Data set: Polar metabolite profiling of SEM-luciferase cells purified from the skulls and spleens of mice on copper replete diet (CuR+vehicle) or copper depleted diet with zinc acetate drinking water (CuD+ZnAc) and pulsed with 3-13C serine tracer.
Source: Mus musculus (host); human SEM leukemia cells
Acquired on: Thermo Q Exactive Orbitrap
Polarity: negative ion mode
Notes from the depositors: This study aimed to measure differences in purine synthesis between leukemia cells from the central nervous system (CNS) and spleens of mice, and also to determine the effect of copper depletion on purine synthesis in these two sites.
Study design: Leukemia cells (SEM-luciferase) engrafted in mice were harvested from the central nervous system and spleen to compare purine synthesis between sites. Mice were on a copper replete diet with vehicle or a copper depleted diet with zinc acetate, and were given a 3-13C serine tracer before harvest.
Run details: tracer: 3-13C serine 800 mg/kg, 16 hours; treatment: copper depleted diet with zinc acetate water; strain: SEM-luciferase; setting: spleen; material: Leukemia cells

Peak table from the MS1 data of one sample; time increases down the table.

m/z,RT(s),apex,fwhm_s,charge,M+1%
236.005,864,2.2e5,122,-,-
196.977,864,1.4e5,15,-,-
182.110,864,1.1e5,22,-,-
298.914,864,1.0e5,86,-,-
229.995,864,8.4e4,31,-,-
276.933,864,6.6e4,8,-,-
96.970,865,2.0e6,31,-,-
205.095,865,2.2e5,19,-,-
163.004,865,6.1e4,7,-,-
185.119,867,8.0e4,12,-,-
216.052,867,7.4e4,8,-,-
167.018,867,6.9e4,15,-,-
183.000,867,6.9e4,16,-,-
254.016,868,7.1e5,147,-,-
249.977,868,6.4e4,8,-,-
257.925,868,6.4e4,8,-,-
254.982,869,1.0e6,18,1,10
321.048,869,7.5e4,8,-,-
320.897,869,6.8e4,25,-,-
259.047,871,2.6e5,18,-,-
254.920,871,8.7e4,9,-,-
273.943,871,7.2e4,44,-,-
229.036,871,7.1e4,38,-,-
178.015,872,8.3e4,71,-,-
252.967,872,7.9e4,15,-,-
154.981,872,6.4e4,24,-,-
111.009,874,2.0e6,32,-,-
138.020,874,1.1e6,80,-,-
206.164,874,8.2e4,45,-,-
199.098,874,7.3e4,32,-,-
228.161,874,6.3e4,21,-,-
74.007,874,5.9e4,9,-,-
277.057,875,2.4e5,21,-,-
197.997,875,2.2e5,21,-,-
125.900,875,1.8e5,8,-,-
112.937,875,1.3e5,14,-,-
272.985,875,9.3e4,13,-,-
309.916,875,9.1e4,11,-,-
311.881,875,8.9e4,29,-,-
290.946,876,9.3e4,40,-,-
